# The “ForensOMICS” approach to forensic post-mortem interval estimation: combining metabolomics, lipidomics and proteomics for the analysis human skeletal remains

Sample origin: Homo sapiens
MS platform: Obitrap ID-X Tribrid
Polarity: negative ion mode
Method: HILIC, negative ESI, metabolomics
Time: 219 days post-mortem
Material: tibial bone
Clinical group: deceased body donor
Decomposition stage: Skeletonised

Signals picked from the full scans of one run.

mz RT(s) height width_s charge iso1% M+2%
367.320 174 3.0e4 14 - - -
451.339 174 2.8e4 6 - - -
379.177 174 2.7e4 7 - - -
641.374 175 1.0e5 15 1 54 -
553.355 175 8.3e4 5 1 50 -
614.524 175 7.8e4 6 - - -
811.540 175 6.6e4 5 1 51 -
993.568 175 6.2e4 8 - - -
563.502 175 6.1e4 6 - - -
821.597 175 4.4e4 8 - - -
590.279 175 4.1e4 5 - - -
705.478 175 3.7e4 11 - - -
551.466 175 3.6e4 12 - - -
515.456 175 3.5e4 11 - - -
370.077 175 3.1e4 22 - - -
545.466 175 2.9e4 8 - - -
541.372 175 2.9e4 5 - - -
511.335 175 2.8e4 5 - - -
567.086 175 1.3e5 5 1 50 24
407.351 175 1.2e5 6 1 31 -
416.282 175 9.1e4 56 - - -
527.286 175 6.6e4 8 1 50 -
388.305 175 6.2e4 6 - - -
547.482 175 5.9e4 12 1 44 -
909.014 175 5.4e4 7 - - -
451.308 176 9.8e4 17 - - -
710.469 176 5.8e4 8 - - -
396.846 176 3.1e4 28 - - -
370.294 176 3.1e4 5 - - -
719.494 176 4.9e4 16 - - -
597.393 176 4.1e4 6 - - -
577.316 176 2.8e4 4 - - -
467.318 177 1.2e5 6 1 27 -
516.836 177 3.9e4 19 - - -
479.318 178 1.2e5 6 1 23 -
387.201 178 7.1e4 5 - - -
569.451 178 6.5e4 5 1 48 -
431.351 178 3.6e4 14 - - -
835.165 178 2.8e4 5 1 80 -
387.095 178 6.2e4 5 1 28 23
